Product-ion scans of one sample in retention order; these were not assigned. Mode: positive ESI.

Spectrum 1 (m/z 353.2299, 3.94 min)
81.0704 = 0.054 / 94.0021 = 0.049 / 125.0059 = 0.049 / 191.0000 = 0.046 / 264.0692 = 0.046 / 287.9611 = 0.050 / 306.1907 = 0.043 / 353.2296 = 1.000

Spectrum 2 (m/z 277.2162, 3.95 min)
67.0549 = 0.344 / 69.0705 = 0.281 / 81.0703 = 0.503 / 93.0703 = 0.466 / 95.0858 = 0.464 / 105.0702 = 0.317 / 107.0858 = 0.643 / 109.1014 = 1.000 / 119.0857 = 0.263 / 121.1013 = 0.621 / 133.1012 = 0.348 / 137.0960 = 0.404 / 145.1011 = 0.247 / 201.1638 = 0.257

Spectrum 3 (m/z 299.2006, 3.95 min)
81.0703 = 0.290 / 147.0804 = 1.000 / 161.0957 = 0.360 / 173.0960 = 0.491 / 185.0961 = 0.375 / 187.1113 = 0.427 / 197.0963 = 0.574 / 199.1121 = 0.711 / 211.1117 = 0.648 / 225.1279 = 0.581 / 239.1427 = 0.773 / 241.1578 = 0.472 / 281.1898 = 0.686 / 299.1991 = 0.690

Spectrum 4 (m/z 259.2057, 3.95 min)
95.0858 = 0.306 / 107.0859 = 0.235 / 109.1012 = 0.258 / 119.0856 = 0.303 / 133.1012 = 0.342 / 145.1010 = 0.348 / 147.1165 = 0.244 / 159.1166 = 0.421 / 173.1322 = 0.513 / 201.1637 = 1.000 / 207.8758 = 0.259 / 225.8865 = 0.254 / 241.1947 = 0.347 / 259.2053 = 0.270

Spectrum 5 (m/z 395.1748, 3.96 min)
98.0967 = 1.000 / 99.1002 = 0.032 / 182.1539 = 0.165 / 311.1165 = 0.521 / 312.1197 = 0.046

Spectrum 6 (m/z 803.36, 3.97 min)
139.0389 = 0.432 / 163.0388 = 0.131 / 175.1114 = 0.120 / 179.0334 = 0.116 / 191.0701 = 1.000 / 193.0858 = 0.449 / 203.0700 = 0.321 / 205.0858 = 0.676 / 231.0650 = 0.207 / 233.0811 = 0.099 / 341.1018 = 0.565 / 342.1060 = 0.104 / 359.1110 = 0.107 / 617.3082 = 0.148

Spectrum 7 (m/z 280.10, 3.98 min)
61.0111 = 0.030 / 81.0703 = 0.034 / 95.0859 = 0.030 / 149.0231 = 0.185 / 150.0261 = 0.030 / 201.0460 = 0.286 / 202.0495 = 0.052 / 219.0566 = 0.862 / 220.0603 = 0.182 / 234.9514 = 0.041 / 280.0962 = 1.000

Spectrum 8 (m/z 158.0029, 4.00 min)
55.9351 = 0.215 / 74.9380 = 0.053 / 78.9974 = 0.196 / 90.9480 = 0.047 / 97.0079 = 0.235 / 102.0916 = 0.080 / 106.9921 = 1.000 / 107.9505 = 0.044 / 115.9642 = 0.142 / 117.9596 = 0.098 / 125.0025 = 0.823 / 128.9507 = 0.287 / 135.9452 = 0.135 / 146.9611 = 0.061

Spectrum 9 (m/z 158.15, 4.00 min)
55.9350 = 0.238 / 78.9974 = 0.182 / 90.9480 = 0.056 / 97.0078 = 0.279 / 102.0916 = 0.077 / 106.9921 = 1.000 / 107.9505 = 0.048 / 117.9595 = 0.116 / 125.0024 = 0.925 / 128.9506 = 0.323 / 135.9451 = 0.161 / 146.9610 = 0.086 / 153.9556 = 0.047 / 158.1536 = 0.186

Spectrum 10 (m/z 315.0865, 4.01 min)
60.0449 = 0.032 / 64.9583 = 0.138 / 93.0700 = 0.020 / 95.0857 = 0.020 / 107.0859 = 0.020 / 133.1007 = 0.020 / 134.9560 = 0.020 / 167.0328 = 0.035 / 187.1110 = 0.021 / 213.1268 = 0.027 / 215.1065 = 0.024 / 300.0620 = 0.419 / 301.0671 = 0.023 / 315.0856 = 1.000

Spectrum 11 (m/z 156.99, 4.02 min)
53.9397 = 0.025 / 72.9377 = 0.025 / 74.9380 = 0.188 / 78.9975 = 0.161 / 92.9484 = 0.059 / 97.0079 = 0.299 / 102.0916 = 0.051 / 106.9921 = 0.951 / 110.0715 = 0.021 / 113.9638 = 0.022 / 115.9642 = 0.613 / 125.0025 = 1.000 / 126.9553 = 0.039 / 133.9745 = 0.106

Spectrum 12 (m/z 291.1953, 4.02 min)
55.0548 = 0.366 / 67.0547 = 0.388 / 79.0546 = 0.391 / 81.0704 = 0.861 / 93.0701 = 0.391 / 97.1014 = 0.388 / 105.0701 = 0.442 / 107.0857 = 0.522 / 109.0647 = 0.623 / 119.0854 = 0.790 / 131.0856 = 0.567 / 135.0804 = 1.000 / 145.1010 = 0.625 / 147.0802 = 0.505

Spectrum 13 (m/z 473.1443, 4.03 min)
133.0278 = 0.038 / 149.0231 = 1.000 / 150.0266 = 0.051 / 175.0387 = 0.154 / 193.0493 = 0.523 / 341.0649 = 0.580 / 342.0678 = 0.070 / 359.0757 = 0.320 / 360.0804 = 0.037 / 385.0912 = 0.566 / 386.0950 = 0.082 / 429.1174 = 0.256 / 430.1232 = 0.047 / 473.1437 = 0.069

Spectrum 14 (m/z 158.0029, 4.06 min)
55.9351 = 0.214 / 74.9380 = 0.058 / 78.9975 = 0.209 / 90.9481 = 0.040 / 97.0079 = 0.254 / 102.0916 = 0.060 / 106.9921 = 1.000 / 107.9506 = 0.043 / 115.9642 = 0.159 / 117.9596 = 0.099 / 125.0025 = 0.860 / 128.9507 = 0.281 / 135.9453 = 0.137 / 146.9611 = 0.063

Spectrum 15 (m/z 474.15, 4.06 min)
149.0231 = 1.000 / 150.0265 = 0.135 / 175.0388 = 0.129 / 193.0493 = 0.474 / 194.0528 = 0.083 / 203.1794 = 0.039 / 341.0650 = 0.401 / 342.0686 = 0.119 / 359.0757 = 0.225 / 360.0778 = 0.090 / 385.0911 = 0.393 / 386.0939 = 0.177 / 429.1177 = 0.154 / 430.1207 = 0.087

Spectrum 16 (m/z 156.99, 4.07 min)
53.9397 = 0.022 / 72.9376 = 0.021 / 74.9380 = 0.183 / 78.9974 = 0.177 / 92.9484 = 0.058 / 97.0078 = 0.300 / 102.0915 = 0.039 / 106.9921 = 0.950 / 113.9636 = 0.021 / 115.9641 = 0.630 / 125.0025 = 1.000 / 126.9552 = 0.039 / 133.9744 = 0.099

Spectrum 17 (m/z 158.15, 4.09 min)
55.9351 = 0.264 / 78.9975 = 0.190 / 90.9480 = 0.053 / 97.0079 = 0.272 / 102.0916 = 0.057 / 106.9921 = 1.000 / 107.9506 = 0.045 / 117.9596 = 0.120 / 125.0025 = 0.919 / 128.9507 = 0.346 / 135.9452 = 0.159 / 146.9611 = 0.079 / 153.9557 = 0.050 / 158.1537 = 0.123

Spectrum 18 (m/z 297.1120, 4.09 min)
81.0702 = 0.040 / 95.0858 = 0.052 / 282.0882 = 1.000 / 283.0915 = 0.119 / 297.1116 = 0.716

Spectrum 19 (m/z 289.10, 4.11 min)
107.0494 = 0.024 / 119.0493 = 0.045 / 120.0526 = 0.044 / 123.0441 = 0.034 / 124.0475 = 0.025 / 147.0440 = 0.667 / 148.0473 = 0.809 / 149.0493 = 0.094 / 166.0580 = 0.023 / 167.0338 = 0.957 / 168.0372 = 1.000 / 169.0386 = 0.186 / 227.2197 = 0.023 / 289.0969 = 0.174

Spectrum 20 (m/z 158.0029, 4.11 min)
55.9351 = 0.198 / 74.9381 = 0.053 / 78.9976 = 0.184 / 90.9482 = 0.045 / 97.0080 = 0.237 / 102.0917 = 0.044 / 106.9923 = 1.000 / 107.9507 = 0.041 / 115.9643 = 0.132 / 117.9597 = 0.094 / 125.0027 = 0.749 / 128.9509 = 0.259 / 135.9454 = 0.128 / 146.9612 = 0.057

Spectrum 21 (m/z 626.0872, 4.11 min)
147.0441 = 0.391 / 264.9790 = 0.076 / 357.0054 = 0.181 / 358.0121 = 0.073 / 359.0210 = 0.153 / 387.0162 = 0.073 / 393.0054 = 0.244 / 412.9953 = 0.213 / 479.0421 = 0.076 / 485.0318 = 0.156 / 505.0210 = 0.175 / 506.0279 = 0.080 / 507.0369 = 0.128 / 626.0869 = 1.000

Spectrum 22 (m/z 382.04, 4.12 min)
236.9841 = 0.043 / 240.9792 = 0.550 / 241.9822 = 0.033 / 258.9897 = 0.214 / 285.0208 = 0.027 / 313.0155 = 0.033 / 341.0102 = 0.226 / 342.0123 = 0.032 / 359.0212 = 1.000 / 360.0240 = 0.117 / 373.0006 = 0.022 / 377.0319 = 0.294 / 378.0340 = 0.035 / 382.0373 = 0.023

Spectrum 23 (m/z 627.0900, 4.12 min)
147.0440 = 0.865 / 357.0051 = 0.426 / 358.0109 = 0.222 / 359.0206 = 0.465 / 387.0160 = 0.178 / 393.0053 = 0.478 / 394.0082 = 0.161 / 412.9955 = 0.448 / 479.0412 = 0.181 / 485.0314 = 0.247 / 505.0197 = 0.333 / 506.0253 = 0.247 / 507.0363 = 0.265 / 627.0898 = 1.000

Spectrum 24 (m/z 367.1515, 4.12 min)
93.0698 = 0.023 / 107.0857 = 0.027 / 214.0234 = 0.240 / 215.0313 = 1.000 / 216.0344 = 0.061 / 239.0236 = 0.022 / 326.0400 = 0.023 / 343.0481 = 0.034 / 344.0523 = 0.081 / 345.0812 = 0.060 / 361.0585 = 0.094 / 362.0624 = 0.223 / 367.1516 = 0.122

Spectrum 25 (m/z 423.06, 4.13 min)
147.1171 = 0.033 / 154.9424 = 0.024 / 240.9793 = 0.140 / 258.9901 = 0.064 / 317.0103 = 0.030 / 341.0116 = 0.183 / 358.0242 = 0.060 / 359.0214 = 1.000 / 360.0254 = 0.136 / 369.0059 = 0.032 / 377.0324 = 0.372 / 378.0357 = 0.031 / 382.0369 = 0.060 / 387.0160 = 0.064

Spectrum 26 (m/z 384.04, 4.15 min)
64.0960 = 0.141 / 241.9821 = 0.075 / 245.0105 = 0.059 / 256.0728 = 0.293 / 257.0794 = 0.058 / 300.9991 = 0.072 / 312.9994 = 0.180 / 315.0158 = 1.000 / 316.0197 = 0.068 / 331.0103 = 0.121 / 333.0266 = 0.745 / 334.0298 = 0.090 / 360.0226 = 0.156 / 361.0251 = 0.079

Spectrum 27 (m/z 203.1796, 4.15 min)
81.0704 = 0.169 / 84.9602 = 0.358 / 95.0859 = 0.540 / 105.0703 = 0.156 / 107.0859 = 0.271 / 109.1014 = 0.361 / 119.0857 = 0.165 / 121.1012 = 0.190 / 133.1012 = 0.204 / 147.1168 = 0.376 / 161.1325 = 0.157 / 172.0280 = 0.164 / 181.0333 = 0.253 / 203.1795 = 1.000

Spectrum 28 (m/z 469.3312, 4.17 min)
95.0857 = 0.379 / 107.0856 = 0.288 / 109.1012 = 0.530 / 119.0857 = 0.379 / 121.1013 = 0.338 / 123.1167 = 0.311 / 159.1165 = 0.311 / 173.1320 = 0.331 / 175.1481 = 0.516 / 185.1322 = 0.296 / 187.1481 = 0.304 / 269.1898 = 0.377 / 287.2001 = 0.919 / 305.2109 = 1.000

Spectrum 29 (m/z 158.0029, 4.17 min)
55.9351 = 0.205 / 74.9380 = 0.064 / 78.9975 = 0.191 / 90.9481 = 0.043 / 97.0079 = 0.242 / 102.0916 = 0.045 / 106.9922 = 1.000 / 107.9506 = 0.037 / 115.9642 = 0.169 / 117.9596 = 0.109 / 125.0026 = 0.838 / 128.9507 = 0.259 / 135.9453 = 0.119 / 146.9612 = 0.063

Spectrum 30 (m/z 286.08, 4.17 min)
119.0492 = 0.018 / 147.0439 = 0.315 / 167.0337 = 0.459 / 242.0565 = 0.036 / 270.0519 = 0.064 / 271.0554 = 0.016 / 286.0786 = 1.000

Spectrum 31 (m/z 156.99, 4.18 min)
53.9398 = 0.028 / 74.9381 = 0.193 / 78.9975 = 0.171 / 92.9485 = 0.062 / 97.0079 = 0.281 / 102.0916 = 0.031 / 106.9922 = 0.944 / 110.0715 = 0.021 / 113.9639 = 0.025 / 114.9647 = 0.021 / 115.9642 = 0.633 / 125.0026 = 1.000 / 126.9555 = 0.032 / 133.9746 = 0.111

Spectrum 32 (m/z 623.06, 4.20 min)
338.9974 = 0.012 / 356.0110 = 0.011 / 357.0055 = 0.267 / 358.0087 = 0.026 / 375.0162 = 0.043 / 579.0367 = 0.133 / 580.0397 = 0.062 / 581.0425 = 0.008 / 623.0590 = 1.000

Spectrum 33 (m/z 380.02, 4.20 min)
338.9936 = 0.057 / 357.0056 = 1.000 / 358.0089 = 0.107 / 375.0159 = 0.172

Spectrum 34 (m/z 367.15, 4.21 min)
149.0234 = 0.323 / 214.0239 = 0.147 / 215.0315 = 1.000 / 216.0347 = 0.074 / 345.0558 = 0.089

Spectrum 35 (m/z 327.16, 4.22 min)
81.0705 = 0.053 / 93.0703 = 0.188 / 95.0859 = 0.053 / 107.0859 = 0.240 / 109.1016 = 0.065 / 135.1169 = 0.139 / 193.0496 = 0.308 / 205.0496 = 1.000 / 206.0528 = 0.070 / 219.0653 = 0.114 / 229.0494 = 0.052 / 243.0657 = 0.044 / 271.0959 = 0.055 / 327.1590 = 0.158

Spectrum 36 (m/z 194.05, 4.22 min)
133.0285 = 0.954 / 134.0318 = 0.137 / 137.0597 = 0.184 / 138.0631 = 0.025 / 149.0597 = 0.112 / 165.0547 = 0.209 / 166.0583 = 0.040 / 166.9955 = 0.027 / 178.0261 = 0.405 / 179.0295 = 0.065 / 194.0529 = 1.000

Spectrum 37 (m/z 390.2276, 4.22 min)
57.0706 = 0.076 / 71.0862 = 0.152 / 93.0703 = 0.118 / 107.0858 = 0.179 / 135.1168 = 0.131 / 149.0233 = 1.000 / 193.0496 = 0.653 / 194.0528 = 0.037 / 205.0495 = 0.046

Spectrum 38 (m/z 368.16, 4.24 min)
95.0859 = 0.020 / 149.0233 = 0.268 / 150.0267 = 0.023 / 183.1856 = 0.022 / 214.0236 = 0.133 / 215.0314 = 1.000 / 216.0347 = 0.094 / 345.0528 = 0.029

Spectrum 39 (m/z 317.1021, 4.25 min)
63.9216 = 0.029 / 125.0235 = 0.030 / 137.0596 = 0.049 / 145.0283 = 0.043 / 149.0598 = 0.025 / 163.0389 = 0.076 / 167.0338 = 0.741 / 168.0370 = 0.034 / 177.0546 = 1.000 / 178.0578 = 0.073 / 185.0445 = 0.040 / 193.0493 = 0.075 / 201.0544 = 0.034 / 317.1019 = 0.122

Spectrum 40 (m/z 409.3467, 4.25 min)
81.0704 = 0.297 / 95.0859 = 0.755 / 107.0858 = 0.533 / 109.1014 = 0.415 / 121.1014 = 0.518 / 133.1012 = 0.297 / 147.1168 = 0.297 / 149.1325 = 0.559 / 163.1480 = 0.393 / 175.1481 = 0.344 / 177.1636 = 0.704 / 189.1636 = 0.311 / 203.1793 = 1.000 / 205.1585 = 0.572

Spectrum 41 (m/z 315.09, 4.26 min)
272.0675 = 0.009 / 300.0625 = 0.398 / 301.0660 = 0.041 / 315.0859 = 1.000

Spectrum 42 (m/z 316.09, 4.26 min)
167.0338 = 0.071 / 177.0545 = 0.090 / 272.0671 = 0.057 / 300.0626 = 1.000 / 301.0659 = 0.336 / 302.0681 = 0.029 / 316.0893 = 0.918

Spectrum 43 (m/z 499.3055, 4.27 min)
67.0549 = 0.444 / 95.0496 = 1.000 / 97.0652 = 0.568 / 107.0859 = 0.311 / 111.0808 = 0.867 / 123.0806 = 0.261 / 133.1014 = 0.247 / 135.0802 = 0.261 / 145.1010 = 0.276 / 147.1168 = 0.258 / 159.1166 = 0.287 / 161.0960 = 0.434 / 165.0903 = 0.248 / 189.1271 = 0.300

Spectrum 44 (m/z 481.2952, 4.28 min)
67.0549 = 0.411 / 95.0496 = 1.000 / 97.0652 = 0.210 / 105.0702 = 0.125 / 107.0859 = 0.131 / 111.0807 = 0.141 / 123.0807 = 0.158 / 145.1013 = 0.133 / 147.1169 = 0.210 / 159.1169 = 0.115 / 161.0961 = 0.081 / 161.1325 = 0.082 / 171.1168 = 0.130 / 189.1275 = 0.258

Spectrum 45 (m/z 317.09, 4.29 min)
273.0709 = 0.047 / 300.0630 = 0.067 / 301.0663 = 1.000 / 302.0685 = 0.258 / 317.0919 = 0.668

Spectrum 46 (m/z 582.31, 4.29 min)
189.0886 = 0.035 / 355.1872 = 0.081 / 356.1906 = 0.041 / 521.2878 = 1.000 / 522.2912 = 0.787 / 523.2951 = 0.102

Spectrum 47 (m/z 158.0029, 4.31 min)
55.9351 = 0.187 / 74.9381 = 0.052 / 76.9335 = 0.036 / 78.9975 = 0.206 / 90.9481 = 0.040 / 97.0080 = 0.237 / 102.0917 = 0.039 / 106.9922 = 1.000 / 115.9643 = 0.152 / 117.9597 = 0.106 / 125.0026 = 0.811 / 128.9508 = 0.236 / 135.9454 = 0.112 / 146.9613 = 0.052

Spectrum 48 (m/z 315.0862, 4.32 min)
63.8384 = 0.054 / 300.0626 = 0.380 / 301.0662 = 0.036 / 315.0861 = 1.000

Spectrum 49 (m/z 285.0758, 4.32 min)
131.0493 = 0.011 / 181.0494 = 0.149 / 182.0529 = 0.008 / 233.9004 = 0.014 / 238.8789 = 0.009 / 240.2320 = 0.166 / 241.2357 = 0.012 / 270.0507 = 0.014 / 285.0756 = 1.000

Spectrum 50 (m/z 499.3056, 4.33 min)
67.0547 = 0.449 / 95.0495 = 0.666 / 95.0858 = 0.254 / 97.0652 = 0.483 / 107.0856 = 0.335 / 109.1016 = 0.276 / 111.0806 = 1.000 / 123.0801 = 0.378 / 145.1008 = 0.293 / 159.1169 = 0.366 / 161.0961 = 0.375 / 165.0908 = 0.294 / 189.1275 = 0.257 / 499.3033 = 0.468

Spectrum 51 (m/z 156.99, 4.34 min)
53.9397 = 0.023 / 72.9377 = 0.023 / 74.9380 = 0.212 / 78.9975 = 0.174 / 92.9484 = 0.069 / 97.0079 = 0.299 / 102.0916 = 0.027 / 106.9921 = 0.967 / 113.9638 = 0.027 / 115.9642 = 0.743 / 125.0025 = 1.000 / 126.9554 = 0.032 / 130.0079 = 0.022 / 133.9745 = 0.127

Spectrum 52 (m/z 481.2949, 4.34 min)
63.9443 = 0.205 / 67.0548 = 0.434 / 95.0494 = 1.000 / 97.0649 = 0.210 / 105.0700 = 0.130 / 107.0858 = 0.143 / 111.0807 = 0.168 / 123.0805 = 0.185 / 145.1009 = 0.141 / 147.1167 = 0.213 / 159.1166 = 0.116 / 171.1166 = 0.130 / 175.1108 = 0.106 / 189.1274 = 0.256

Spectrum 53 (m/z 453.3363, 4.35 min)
95.0858 = 0.535 / 107.0857 = 0.729 / 109.1013 = 0.381 / 119.0855 = 0.319 / 121.1011 = 0.312 / 133.1010 = 0.276 / 135.0804 = 0.306 / 149.1323 = 0.281 / 175.1479 = 0.353 / 187.1477 = 0.284 / 189.1634 = 0.278 / 203.1428 = 0.379 / 203.1790 = 0.408 / 221.1533 = 1.000

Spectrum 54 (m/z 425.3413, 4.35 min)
81.0703 = 0.398 / 95.0858 = 1.000 / 105.0700 = 0.382 / 107.0857 = 0.880 / 109.1013 = 0.842 / 119.0856 = 0.508 / 121.1012 = 0.784 / 133.1010 = 0.513 / 135.1166 = 0.539 / 147.1166 = 0.471 / 161.1322 = 0.531 / 175.1479 = 0.850 / 189.1636 = 0.512 / 203.1790 = 0.366

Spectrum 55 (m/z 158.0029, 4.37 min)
55.9351 = 0.169 / 74.9381 = 0.068 / 78.9975 = 0.191 / 90.9481 = 0.035 / 97.0080 = 0.244 / 102.0917 = 0.044 / 106.9922 = 1.000 / 107.9507 = 0.036 / 115.9643 = 0.185 / 117.9597 = 0.140 / 125.0026 = 0.855 / 128.9508 = 0.226 / 135.9453 = 0.104 / 146.9613 = 0.053

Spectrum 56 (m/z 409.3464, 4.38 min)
81.0704 = 0.191 / 95.0859 = 0.761 / 107.0858 = 1.000 / 109.1014 = 0.455 / 121.1013 = 0.396 / 133.1013 = 0.261 / 135.1169 = 0.239 / 149.1324 = 0.277 / 175.1481 = 0.303 / 177.1638 = 0.741 / 187.1481 = 0.250 / 189.1637 = 0.213 / 203.1794 = 0.307 / 205.1587 = 0.785

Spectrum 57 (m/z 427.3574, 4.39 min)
81.0704 = 0.396 / 95.0859 = 1.000 / 107.0859 = 0.706 / 109.1015 = 0.769 / 119.0858 = 0.457 / 121.1015 = 0.529 / 135.1170 = 0.440 / 147.1168 = 0.383 / 149.1326 = 0.340 / 161.1323 = 0.480 / 163.1480 = 0.292 / 175.1482 = 0.492 / 177.1637 = 0.334 / 203.1793 = 0.419

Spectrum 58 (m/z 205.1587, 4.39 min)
69.0705 = 0.315 / 95.0860 = 0.382 / 107.0858 = 0.829 / 113.9639 = 0.250 / 119.0856 = 0.393 / 121.1014 = 0.771 / 133.1011 = 0.359 / 135.1170 = 0.268 / 145.1011 = 0.669 / 163.1117 = 0.797 / 175.1481 = 1.000 / 177.1636 = 0.355 / 187.1479 = 0.603 / 205.1587 = 0.663

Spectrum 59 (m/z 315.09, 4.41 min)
227.1072 = 0.020 / 228.1098 = 0.052 / 272.0677 = 0.020 / 300.0623 = 0.855 / 301.0658 = 0.077 / 315.0858 = 1.000

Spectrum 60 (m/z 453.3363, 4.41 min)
95.0858 = 0.751 / 107.0858 = 0.997 / 109.1012 = 0.662 / 119.0856 = 0.721 / 121.1013 = 1.000 / 133.1012 = 0.792 / 135.1170 = 0.514 / 145.1013 = 0.504 / 147.1166 = 0.500 / 175.1482 = 0.839 / 187.1478 = 0.562 / 201.1635 = 0.872 / 213.1635 = 0.553 / 215.1792 = 0.812

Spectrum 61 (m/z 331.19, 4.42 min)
147.0803 = 0.239 / 161.0958 = 0.213 / 199.1116 = 1.000 / 211.1115 = 0.439 / 213.0909 = 0.220 / 225.1271 = 0.329 / 227.1064 = 0.729 / 239.1065 = 0.290 / 239.1429 = 0.274 / 253.1218 = 0.378 / 267.1739 = 0.646 / 277.1587 = 0.281 / 295.1690 = 0.706 / 313.1795 = 0.874

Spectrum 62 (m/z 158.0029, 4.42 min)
55.9351 = 0.174 / 74.9381 = 0.069 / 76.9335 = 0.043 / 78.9975 = 0.199 / 90.9481 = 0.040 / 97.0079 = 0.254 / 102.0916 = 0.041 / 106.9922 = 1.000 / 115.9642 = 0.171 / 117.9596 = 0.115 / 125.0026 = 0.827 / 128.9508 = 0.216 / 135.9454 = 0.109 / 146.9612 = 0.051

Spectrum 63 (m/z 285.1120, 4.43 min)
63.9977 = 0.021 / 81.0703 = 0.033 / 91.0545 = 0.020 / 93.0702 = 0.070 / 190.0257 = 0.036 / 193.0494 = 0.078 / 205.0494 = 1.000 / 206.0528 = 0.071 / 219.0652 = 0.049 / 229.0493 = 0.347 / 230.0526 = 0.033 / 240.2321 = 0.022 / 243.0648 = 0.048 / 285.1117 = 0.624

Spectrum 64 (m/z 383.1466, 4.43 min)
93.0312 = 0.060 / 93.0699 = 0.058 / 109.1016 = 0.039 / 175.1090 = 0.040 / 197.0206 = 0.208 / 212.0440 = 0.158 / 214.0024 = 0.034 / 214.0233 = 1.000 / 215.0309 = 0.709 / 267.0988 = 0.132 / 279.0993 = 0.239 / 295.0937 = 0.165 / 325.1061 = 0.040 / 351.1196 = 0.224

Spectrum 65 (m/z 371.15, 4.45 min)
131.0493 = 0.168 / 135.0441 = 0.620 / 136.0471 = 0.302 / 151.0754 = 1.000 / 152.0787 = 0.206 / 161.0597 = 0.164 / 191.0702 = 0.117 / 192.0737 = 0.136 / 204.0736 = 0.100 / 303.0974 = 0.107 / 320.1009 = 0.146 / 321.1075 = 0.491 / 322.1106 = 0.147 / 334.1152 = 0.094

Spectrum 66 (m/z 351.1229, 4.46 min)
135.0442 = 0.767 / 151.0754 = 0.306 / 160.0520 = 0.167 / 161.0598 = 0.146 / 185.0598 = 0.142 / 191.0703 = 0.444 / 292.1090 = 0.140 / 302.0939 = 0.190 / 305.0809 = 0.130 / 318.0888 = 0.141 / 319.0964 = 0.190 / 320.1043 = 1.000 / 321.1083 = 0.159 / 333.1121 = 0.179

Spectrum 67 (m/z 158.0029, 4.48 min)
55.9351 = 0.156 / 74.9381 = 0.076 / 76.9335 = 0.051 / 78.9975 = 0.188 / 90.9482 = 0.037 / 97.0080 = 0.267 / 106.9922 = 1.000 / 107.9507 = 0.035 / 115.9643 = 0.207 / 117.9597 = 0.144 / 125.0026 = 0.908 / 128.9508 = 0.222 / 135.9454 = 0.103 / 146.9612 = 0.059

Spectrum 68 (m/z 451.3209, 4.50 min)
107.0858 = 0.475 / 119.0856 = 1.000 / 121.1011 = 0.395 / 133.1008 = 0.650 / 145.1010 = 0.517 / 147.1167 = 0.556 / 159.1167 = 0.489 / 161.1323 = 0.406 / 173.1327 = 0.440 / 175.1477 = 0.418 / 187.1480 = 0.624 / 189.1635 = 0.831 / 199.1473 = 0.401 / 201.1635 = 0.610

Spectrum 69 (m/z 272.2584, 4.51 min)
57.0706 = 0.156 / 58.0658 = 0.358 / 71.0861 = 0.105 / 85.1016 = 0.051 / 102.0551 = 0.015 / 104.0709 = 0.594 / 105.0742 = 0.014 / 272.2580 = 1.000

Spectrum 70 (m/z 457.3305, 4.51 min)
85.0653 = 0.813 / 95.0858 = 0.609 / 107.0857 = 0.599 / 109.1013 = 0.570 / 119.0859 = 0.746 / 121.1013 = 0.611 / 133.1011 = 0.857 / 135.1169 = 0.686 / 145.1010 = 1.000 / 147.1167 = 0.743 / 159.1165 = 0.669 / 161.1326 = 0.680 / 175.1477 = 0.625 / 203.1425 = 0.601

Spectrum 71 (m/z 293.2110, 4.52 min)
67.0548 = 0.400 / 69.0705 = 0.338 / 71.0861 = 0.622 / 79.0546 = 0.373 / 81.0704 = 0.469 / 93.0704 = 0.406 / 95.0494 = 0.347 / 95.0859 = 0.400 / 99.0808 = 0.474 / 107.0495 = 0.426 / 133.1013 = 0.377 / 151.1116 = 1.000 / 163.1114 = 0.458 / 177.1271 = 0.502

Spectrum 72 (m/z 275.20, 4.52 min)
64.0340 = 0.644 / 71.0860 = 0.312 / 81.0705 = 0.324 / 91.0546 = 0.353 / 93.0702 = 0.411 / 95.0858 = 0.465 / 105.0698 = 0.551 / 119.0858 = 0.702 / 131.0856 = 0.330 / 133.1012 = 0.739 / 147.1168 = 0.712 / 159.1166 = 0.611 / 161.0965 = 0.352 / 275.2001 = 1.000

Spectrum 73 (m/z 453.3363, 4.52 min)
63.9741 = 0.514 / 95.0860 = 0.632 / 107.0859 = 0.708 / 109.1014 = 0.459 / 119.0856 = 0.726 / 121.1012 = 0.662 / 133.1012 = 0.523 / 135.1168 = 0.446 / 159.1170 = 0.543 / 175.1479 = 0.485 / 187.1481 = 0.482 / 189.1637 = 0.925 / 201.1637 = 1.000 / 215.1794 = 0.448

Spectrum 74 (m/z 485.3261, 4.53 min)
95.0860 = 0.616 / 119.0855 = 0.319 / 121.1014 = 0.233 / 173.1331 = 0.294 / 175.1479 = 0.351 / 187.1479 = 0.369 / 215.1427 = 0.382 / 233.1541 = 0.259 / 403.2995 = 0.212 / 421.3097 = 1.000 / 422.3139 = 0.215 / 439.3207 = 0.624 / 467.3159 = 0.343 / 485.3301 = 0.231

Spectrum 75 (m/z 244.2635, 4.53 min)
57.0706 = 0.397 / 62.0607 = 0.685 / 64.0352 = 0.055 / 71.0861 = 0.343 / 85.1016 = 0.188 / 115.9641 = 0.018 / 116.9720 = 0.017 / 184.9691 = 0.014 / 210.8835 = 0.021 / 226.2522 = 0.017 / 233.8991 = 0.022 / 238.8778 = 0.018 / 244.2633 = 1.000

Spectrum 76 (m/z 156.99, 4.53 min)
53.9398 = 0.020 / 72.9377 = 0.021 / 74.9381 = 0.223 / 78.9975 = 0.178 / 92.9485 = 0.073 / 97.0080 = 0.309 / 102.0917 = 0.022 / 106.9922 = 0.958 / 110.0716 = 0.020 / 115.9643 = 0.782 / 125.0026 = 1.000 / 126.9555 = 0.032 / 130.0079 = 0.021 / 133.9746 = 0.125

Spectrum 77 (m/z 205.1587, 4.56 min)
81.0704 = 0.607 / 83.0497 = 0.290 / 95.0858 = 0.448 / 105.0702 = 0.492 / 107.0858 = 0.268 / 119.0857 = 0.326 / 123.1170 = 0.726 / 131.0855 = 0.383 / 133.1012 = 0.275 / 145.1012 = 0.778 / 173.1324 = 0.435 / 175.1480 = 1.000 / 187.1479 = 0.446 / 205.1587 = 0.661

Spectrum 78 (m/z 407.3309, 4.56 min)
81.0704 = 0.301 / 95.0859 = 0.579 / 107.0858 = 0.463 / 109.1014 = 0.435 / 119.0857 = 0.439 / 121.1013 = 0.447 / 133.1012 = 0.364 / 145.1012 = 0.385 / 159.1168 = 0.333 / 173.1324 = 0.384 / 187.1481 = 1.000 / 201.1637 = 0.362 / 213.1637 = 0.396 / 215.1792 = 0.324

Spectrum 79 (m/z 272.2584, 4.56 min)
57.0705 = 0.138 / 58.0658 = 0.295 / 64.0299 = 0.133 / 71.0861 = 0.095 / 85.1016 = 0.047 / 100.0760 = 0.331 / 104.0709 = 0.489 / 107.0852 = 0.011 / 254.2479 = 0.050 / 255.2523 = 0.010 / 272.2581 = 1.000

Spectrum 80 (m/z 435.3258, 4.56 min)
95.0859 = 0.674 / 107.0858 = 0.758 / 109.1013 = 0.494 / 119.0856 = 0.665 / 121.1011 = 0.514 / 133.1010 = 0.655 / 145.1010 = 0.578 / 159.1167 = 0.810 / 173.1326 = 0.587 / 175.1481 = 0.743 / 187.1481 = 0.562 / 189.1633 = 0.466 / 201.1636 = 1.000 / 213.1634 = 0.542

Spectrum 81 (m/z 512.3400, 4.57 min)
89.0605 = 0.022 / 133.9566 = 0.017 / 264.8694 = 0.017 / 280.8057 = 0.022 / 383.2796 = 0.020 / 440.3957 = 0.021 / 467.3507 = 0.039 / 468.3537 = 0.040 / 500.0720 = 0.019 / 512.3428 = 1.000

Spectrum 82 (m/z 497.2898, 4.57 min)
63.9992 = 0.240 / 67.0548 = 0.457 / 95.0495 = 1.000 / 97.0651 = 0.493 / 111.0807 = 0.480 / 123.0805 = 0.348 / 133.1012 = 0.267 / 149.0958 = 0.264 / 159.1167 = 0.287 / 161.0960 = 0.627 / 165.0910 = 0.248 / 175.1116 = 0.387 / 187.1116 = 0.235 / 205.1219 = 0.283

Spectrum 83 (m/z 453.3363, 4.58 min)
95.0859 = 0.912 / 107.0858 = 0.846 / 109.1014 = 0.525 / 119.0856 = 0.742 / 121.1013 = 0.742 / 133.1012 = 0.749 / 135.1169 = 0.468 / 145.1012 = 0.535 / 159.1169 = 0.689 / 175.1478 = 0.446 / 187.1479 = 0.616 / 189.1635 = 0.794 / 201.1636 = 1.000 / 215.1791 = 0.526

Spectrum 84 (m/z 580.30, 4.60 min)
187.0728 = 0.033 / 189.0341 = 0.021 / 231.0449 = 0.020 / 241.0657 = 0.034 / 267.0812 = 0.023 / 355.1880 = 0.311 / 356.1912 = 0.155 / 519.2721 = 1.000 / 520.2753 = 0.687 / 521.2761 = 0.067

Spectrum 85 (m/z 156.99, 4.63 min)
53.9398 = 0.021 / 72.9377 = 0.025 / 74.9381 = 0.283 / 78.9975 = 0.178 / 92.9485 = 0.087 / 97.0079 = 0.318 / 102.0915 = 0.025 / 106.9922 = 1.000 / 110.0716 = 0.027 / 115.9642 = 0.949 / 116.9725 = 0.030 / 125.0026 = 0.998 / 126.9554 = 0.027 / 133.9746 = 0.163

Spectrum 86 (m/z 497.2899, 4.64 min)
67.0548 = 0.470 / 95.0495 = 1.000 / 97.0650 = 0.527 / 111.0806 = 0.569 / 123.0803 = 0.382 / 135.0798 = 0.300 / 149.0961 = 0.253 / 159.1171 = 0.287 / 161.0961 = 0.482 / 165.0906 = 0.288 / 175.1119 = 0.435 / 187.1123 = 0.286 / 191.1061 = 0.279 / 205.1222 = 0.257

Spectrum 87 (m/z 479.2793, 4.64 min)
63.9472 = 0.066 / 63.9509 = 0.062 / 67.0548 = 0.399 / 95.0494 = 1.000 / 97.0651 = 0.161 / 107.0856 = 0.086 / 111.0805 = 0.118 / 123.0806 = 0.150 / 135.0805 = 0.075 / 147.0807 = 0.072 / 161.0960 = 0.099 / 173.0959 = 0.082 / 187.1109 = 0.064 / 191.1064 = 0.279

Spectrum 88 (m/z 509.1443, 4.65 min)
63.9731 = 0.243 / 191.0694 = 0.123 / 271.0597 = 1.000 / 272.0634 = 0.129 / 284.0679 = 0.089 / 299.0547 = 0.155 / 300.0620 = 0.661 / 301.0696 = 0.470 / 341.0651 = 0.096 / 355.0793 = 0.110 / 479.1334 = 0.189 / 491.1325 = 0.520 / 492.1340 = 0.087 / 509.1436 = 0.295

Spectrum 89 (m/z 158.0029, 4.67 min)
55.9351 = 0.159 / 74.9380 = 0.082 / 76.9335 = 0.045 / 78.9975 = 0.178 / 97.0079 = 0.281 / 102.0916 = 0.040 / 106.9922 = 1.000 / 115.9642 = 0.210 / 117.9596 = 0.151 / 125.0025 = 0.901 / 128.9507 = 0.196 / 133.9746 = 0.037 / 135.9453 = 0.100 / 146.9611 = 0.054

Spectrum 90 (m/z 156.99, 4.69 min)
72.9376 = 0.022 / 74.9380 = 0.290 / 78.9975 = 0.168 / 92.9484 = 0.093 / 97.0079 = 0.296 / 102.0916 = 0.027 / 106.9922 = 0.933 / 110.0715 = 0.021 / 113.9637 = 0.020 / 115.9642 = 0.973 / 125.0025 = 1.000 / 126.9553 = 0.024 / 130.0076 = 0.023 / 133.9746 = 0.157

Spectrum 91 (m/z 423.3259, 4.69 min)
95.0859 = 0.264 / 105.0701 = 0.294 / 107.0857 = 0.377 / 119.0856 = 0.332 / 121.1012 = 0.299 / 133.1012 = 0.323 / 135.1169 = 0.312 / 145.1011 = 0.395 / 159.1167 = 0.323 / 173.1322 = 0.393 / 175.1479 = 0.275 / 187.1479 = 1.000 / 189.1635 = 0.413 / 201.1637 = 0.818

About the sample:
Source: Euphorbiaceae
Mass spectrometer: Q-Exactive Plus
Preparation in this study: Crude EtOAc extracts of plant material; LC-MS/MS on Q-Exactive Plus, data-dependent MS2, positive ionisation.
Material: plant crude extract
Setting: New Caledonia
Method: Q-Exactive Plus, ddMS2, positive mode
Extract: ethyl acetate
Project: New Caledonian Euphorbiaceae part2
